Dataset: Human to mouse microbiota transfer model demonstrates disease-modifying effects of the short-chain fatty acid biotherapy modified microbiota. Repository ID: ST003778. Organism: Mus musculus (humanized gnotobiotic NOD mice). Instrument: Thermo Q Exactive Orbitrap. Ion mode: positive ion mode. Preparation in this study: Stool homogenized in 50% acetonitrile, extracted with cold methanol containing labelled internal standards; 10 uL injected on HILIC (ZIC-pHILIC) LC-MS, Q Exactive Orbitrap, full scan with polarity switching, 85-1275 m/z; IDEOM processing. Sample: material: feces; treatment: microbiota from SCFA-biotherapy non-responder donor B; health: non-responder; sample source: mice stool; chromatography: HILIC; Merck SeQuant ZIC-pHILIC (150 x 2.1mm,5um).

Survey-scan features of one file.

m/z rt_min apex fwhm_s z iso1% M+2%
680.4762 3.22 8.6e6 14 1 43 13
608.4680 3.22 7.1e6 21 1 45 -
490.4269 3.23 2.1e7 18 1 33 -
429.3736 3.28 1.3e7 30 1 32 -
413.3786 3.32 5.5e6 56 1 32 -
445.3689 3.35 5.3e6 29 - - -
372.3114 3.37 8.4e7 55 1 24 -
355.2849 3.37 3.8e7 39 1 23 -
420.3125 3.37 3.3e7 36 1 31 -
337.2742 3.37 9.3e6 33 1 23 -
374.3278 3.37 7.7e6 15 1 30 -
357.3013 3.37 5.6e6 15 1 21 -
495.3093 3.37 5.2e6 31 - - -
535.2718 3.40 1.2e7 51 1 39 19
734.5762 3.42 6.4e6 23 - - -
362.2699 3.45 6.2e6 27 - - -
370.2958 3.48 1.2e7 81 - - -
327.2326 3.48 9.3e6 24 - - -
314.2695 3.48 9.1e6 24 - - -
217.1593 3.49 4.3e7 22 - - -
299.2589 3.49 2.9e7 33 1 21 -
316.2852 3.49 2.4e7 24 1 18 -
283.2638 3.49 2.3e7 22 1 20 -
318.3010 3.49 1.9e7 26 - - -
263.2376 3.49 1.1e7 60 - - -
393.2865 3.49 7.6e6 63 - - -
394.1689 3.49 6.8e6 17 1 22 -
293.2118 3.52 8.8e6 35 - - -
219.1749 3.52 6.6e6 27 - - -
295.2274 3.54 2.4e7 26 - - -
218.1627 3.54 7.7e6 22 1 9 -
351.2533 3.54 6.4e6 59 1 26 -
235.1699 3.58 3.2e7 20 1 17 -
277.2168 3.58 1.8e7 26 1 18 -
353.2692 3.58 1.6e7 66 - - -
215.1436 3.58 1.6e7 16 1 18 -
398.2006 3.60 9.4e6 17 - - -
330.2648 3.60 8.3e6 22 1 27 -
324.2903 3.60 6.9e6 72 - - -
413.2110 3.60 6.0e6 16 1 29 -
279.2325 3.63 3.8e7 31 1 19 -
281.2484 3.64 1.2e7 38 - - -
378.1740 3.64 7.3e6 15 - - -
332.2802 3.67 1.5e7 15 1 22 -
432.2389 3.67 1.1e7 63 1 28 -
364.1584 3.67 5.8e6 17 1 28 -
313.2380 3.67 5.4e6 30 - - -
315.2536 3.69 5.8e7 16 1 21 -
297.2430 3.69 4.9e7 27 1 18 -
396.1847 3.69 1.6e7 18 - - -
233.1542 3.69 1.4e7 26 1 19 -
490.2914 3.70 1.5e7 20 1 32 8
504.3700 3.75 5.2e6 50 1 34 -
317.2692 3.78 1.0e7 17 - - -
304.2490 3.78 5.4e6 71 - - -
489.3112 3.85 5.5e6 42 - - -
207.1598 3.94 4.1e7 21 1 12 2
224.1863 3.94 2.3e7 22 1 12 -
568.3414 3.94 7.1e6 48 - - -
397.1797 4.05 1.3e7 23 1 19 -
522.3555 4.08 6.6e6 53 1 34 -
229.1441 4.09 7.2e6 43 1 14 -
454.2938 4.11 2.0e7 47 - - -
496.3410 4.11 1.4e7 48 1 28 -
520.3374 4.15 6.9e6 51 - - -
440.2781 4.20 2.5e7 41 1 21 -
279.1714 4.26 7.3e6 33 1 18 -
651.3609 4.26 5.2e6 37 - - -
439.3578 4.39 1.1e7 74 - - -
441.3732 4.39 7.6e6 65 - - -
426.2639 4.39 5.5e6 34 - - -
245.1865 4.44 2.4e7 13 1 13 -
594.3371 4.45 5.5e6 29 - - -
457.3687 4.48 6.5e6 43 - - -
592.3223 4.53 2.3e7 25 - - -
456.3320 4.55 8.9e6 23 - - -
593.3329 4.56 1.7e7 28 - - -
591.3190 4.61 6.2e7 24 - - -
231.1709 4.62 1.7e7 7 1 12 -
401.2079 4.62 1.5e7 9 1 26 -
374.2455 4.62 5.6e6 12 1 30 -
400.1396 4.64 6.9e6 7 1 17 -
428.2658 4.64 5.2e6 51 - - -
452.3127 4.67 6.3e6 9 1 20 -
405.2177 4.70 1.6e7 8 1 23 -
362.2542 4.70 1.5e7 7 1 18 -
468.3079 4.70 5.4e6 6 1 28 -
639.3248 4.71 1.8e7 6 1 36 -
542.2721 4.71 8.4e6 8 1 37 -
424.3067 4.86 1.4e7 30 1 26 -
426.3223 4.91 7.6e7 11 1 26 4
441.2249 4.91 1.2e7 13 1 29 -
407.2397 4.91 1.1e7 12 - - -
362.2543 4.94 1.7e7 7 1 25 -
332.2191 4.94 5.2e6 8 - - -
231.1709 4.95 2.3e7 10 1 14 -
639.3248 4.95 2.2e7 7 1 34 8
405.2176 4.95 2.1e7 7 1 18 5
542.2722 4.95 1.7e7 7 1 32 8
309.2067 4.95 8.0e6 12 1 19 -
291.1960 4.95 6.2e6 7 1 15 -
393.2259 4.95 5.9e6 8 - - -
263.1425 4.95 5.5e6 11 1 17 14
302.2088 4.95 5.5e6 8 - - -
425.1930 4.97 1.1e7 10 1 28 -
425.2397 4.97 7.7e6 7 - - -
467.2513 4.97 6.5e6 24 1 24 -
378.2495 4.97 5.2e6 5 1 17 -
391.2084 5.01 1.5e7 35 1 20 -
349.1519 5.24 1.1e7 37 - - -
373.2337 5.26 9.1e6 32 - - -
306.1487 5.27 3.3e7 44 1 15 -
506.2798 5.27 9.3e6 25 - - -
269.1751 5.30 7.0e6 32 - - -
401.2077 5.35 2.5e7 41 - - -
439.3578 5.35 1.1e7 60 - - -
457.3684 5.35 9.6e6 57 - - -
455.3527 5.35 6.6e6 71 1 35 -
295.1659 5.35 6.0e6 42 - - -
473.3632 5.35 5.4e6 45 - - -
402.2110 5.39 6.1e6 39 - - -
377.1925 5.42 1.1e7 41 - - -
297.1443 5.45 8.0e6 56 1 16 -
217.1551 5.47 7.5e6 47 1 12 -
235.1698 5.48 5.9e6 38 - - -
253.1803 5.51 9.1e6 46 - - -
193.1230 5.54 6.5e6 47 1 21 -
441.3734 5.64 9.2e6 71 - - -
211.1335 5.67 1.1e7 57 - - -
233.1501 5.71 5.8e6 54 1 16 -
203.1396 5.73 1.3e7 54 1 12 -
114.0916 5.80 7.4e6 56 - - -
121.0650 5.80 6.4e6 82 1 10 -
127.0391 5.83 1.2e7 92 - - -
271.0817 5.86 1.7e8 96 - - -
212.0956 5.86 1.3e7 73 - - -
417.2028 5.86 1.0e7 70 - - -
283.1411 5.91 5.5e6 53 - - -
288.1083 6.03 3.5e7 96 1 14 -
272.0851 6.06 2.3e7 94 - - -
100.0758 6.32 1.4e8 91 1 6 -
255.0656 6.63 1.2e8 77 1 17 2
293.0636 6.72 2.9e7 85 - - -
123.0556 7.13 2.6e7 85 - - -
362.2543 7.53 5.4e6 5 1 17 -
426.3224 7.54 3.3e7 7 1 26 4
470.3714 7.57 3.2e7 7 1 25 5
340.2602 7.57 2.7e7 14 2 43 -
387.2495 7.57 6.8e6 7 1 27 -
400.1396 7.57 6.6e6 6 1 22 -
453.3446 7.59 1.5e8 7 1 26 5
679.5123 7.59 7.6e7 7 1 46 10
227.1761 7.59 4.2e7 7 1 12 -
696.5385 7.59 1.1e7 7 1 46 -
475.3266 7.60 9.2e6 5 1 26 -
496.3410 7.60 5.5e6 7 - - -
288.1085 7.62 4.4e7 6 1 12 -
401.2079 7.62 2.1e7 6 1 26 -
302.3061 7.62 8.7e6 11 1 16 -
271.0819 7.63 1.7e8 7 1 13 -
417.2029 7.63 1.0e8 9 1 26 4
440.2784 7.63 1.9e7 5 1 20 7
127.0391 7.63 1.5e7 6 - - -
288.2904 7.63 1.2e7 13 1 18 -
454.2946 7.63 1.1e7 6 1 26 -
374.2449 7.63 9.1e6 5 1 15 -
342.1549 7.63 8.4e6 5 - - -
312.1082 7.63 8.3e6 5 - - -
168.1137 7.63 6.5e6 5 - - -
294.0978 7.63 5.6e6 5 - - -
312.1435 7.63 5.4e6 5 - - -
473.2143 7.63 5.4e6 5 - - -
123.0556 7.65 7.7e7 5 1 7 -
344.2801 7.65 3.9e7 5 1 23 -
235.1196 7.65 3.3e7 5 1 11 18
154.0980 7.65 2.8e7 5 1 8 -
160.0974 7.65 2.2e7 5 1 9 -
591.3187 7.65 1.6e7 5 1 42 17
297.1815 7.65 1.6e7 5 1 12 -
303.1335 7.65 1.4e7 6 1 31 -
246.1344 7.65 1.2e7 13 - - -
310.1478 7.65 1.1e7 6 - - -
382.1490 7.65 1.0e7 6 1 25 -
425.1928 7.65 9.7e6 11 - - -
639.3250 7.65 8.7e6 11 1 29 -
542.2721 7.65 7.9e6 10 1 41 -
231.1710 7.65 7.1e6 5 - - -
240.1238 7.65 6.9e6 26 - - -
226.1080 7.65 6.3e6 13 - - -
283.1659 7.65 6.2e6 6 - - -
344.1835 7.65 6.1e6 5 - - -
281.1500 7.65 5.5e6 9 - - -
295.1657 7.65 5.5e6 11 - - -
326.2698 7.65 5.2e6 6 1 23 -
306.1488 7.67 2.4e7 8 1 14 5
246.1706 7.67 1.7e7 8 1 15 -
273.1816 7.67 1.3e7 6 - - -
309.0875 7.67 1.1e7 10 1 20 -
391.2084 7.67 1.1e7 12 1 19 -
349.1521 7.67 1.0e7 7 1 17 17
